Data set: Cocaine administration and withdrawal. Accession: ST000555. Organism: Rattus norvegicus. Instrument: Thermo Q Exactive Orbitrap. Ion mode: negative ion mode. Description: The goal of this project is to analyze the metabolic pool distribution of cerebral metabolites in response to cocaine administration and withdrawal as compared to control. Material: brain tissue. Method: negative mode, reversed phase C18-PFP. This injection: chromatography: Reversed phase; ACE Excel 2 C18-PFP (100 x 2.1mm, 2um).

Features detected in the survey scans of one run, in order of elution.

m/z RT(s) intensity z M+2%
596.0 355 3.5e5 1 6
345.3 355 2.8e5 - -
582.1 355 2.7e5 1 7
337.4 355 2.8e5 1 9
285.3 356 2.5e5 1 -
556.1 357 4.9e5 1 5
569.4 357 1.2e5 - -
415.2 357 5.7e5 1 6
570.0 357 5.4e5 1 10
309.3 357 1.1e5 1 -
433.0 357 8.3e4 1 -
401.0 357 7.1e4 1 -
639.7 357 5.9e4 1 -
341.2 357 5.7e4 1 -
279.3 357 6.7e5 1 -
396.7 357 2.0e5 - -
444.6 357 7.3e4 - -
480.3 358 4.5e5 1 10
352.9 358 2.5e5 1 -
367.4 358 6.5e4 - -
376.3 359 4.0e5 - -
965.3 359 8.8e4 1 12
300.3 359 7.0e4 - -
391.2 359 3.2e6 1 6
303.3 359 3.1e6 1 4
285.3 359 2.6e6 1 3
377.0 359 1.3e6 1 4
420.8 359 1.1e6 1 4
408.9 359 5.5e5 1 6
317.2 359 4.6e5 1 3
419.6 359 2.0e5 - -
91.0 359 8.4e4 - -
407.5 359 6.2e4 - -
405.3 359 5.6e4 1 -
299.3 360 1.9e5 - -
355.4 360 1.4e5 1 -
419.0 360 8.9e4 - -
755.9 360 8.9e4 1 -
408.2 360 8.2e4 - -
857.3 360 7.5e4 - -
375.6 360 6.8e4 - -
417.2 361 1.0e5 1 -
665.8 361 9.2e4 1 -
603.8 361 6.7e4 1 -
596.0 361 2.0e6 1 6
582.1 361 1.1e6 1 8
595.4 361 3.4e5 - -
659.6 361 2.3e5 1 -
435.3 361 1.7e5 1 10
395.7 362 2.2e5 - -
873.6 362 8.4e4 - -
279.3 362 7.4e6 1 -
352.9 362 2.1e6 1 5
396.8 362 1.9e6 1 4
352.2 362 3.6e5 - -
351.5 362 1.1e5 - -
759.6 362 6.8e4 - -
394.8 362 6.7e4 - -
707.0 362 5.7e4 - -
564.6 363 5.9e4 1 -
370.9 363 5.6e4 - -
559.5 363 5.5e4 - -
325.3 363 1.8e5 1 -
870.1 363 8.5e4 - -
856.2 364 7.1e4 - -
446.6 365 2.3e5 1 5
311.3 365 1.2e5 1 6
417.2 365 1.0e6 1 6
329.3 365 3.3e5 - -
403.0 365 2.2e5 1 -
445.4 365 1.5e5 - -
343.3 365 9.9e4 1 -
435.2 365 7.2e4 1 -
527.3 365 5.6e4 1 19
434.9 366 1.0e5 1 -
657.6 366 6.0e4 - -
351.4 366 9.7e4 - -
816.1 367 1.6e5 1 25
267.3 367 1.3e5 1 -
885.5 367 8.2e4 - -
857.2 367 6.9e4 - -
925.1 370 1.1e5 1 25
885.9 370 7.5e4 - -
726.5 370 7.5e4 1 20
802.2 371 2.3e5 1 19
815.5 371 7.3e4 - -
305.3 371 3.6e5 1 3
393.2 371 1.1e5 1 -
423.1 371 5.5e4 - -
409.4 371 1.8e5 1 10
378.9 371 1.2e5 1 9
422.8 371 8.5e4 - -
863.7 372 6.8e4 1 -
805.2 372 6.6e4 - -
687.6 373 2.1e5 1 10
791.2 374 1.3e5 1 23
281.3 375 4.9e5 1 -
398.5 375 1.0e5 - -
354.9 375 1.2e5 1 -
399.0 375 9.0e4 1 -
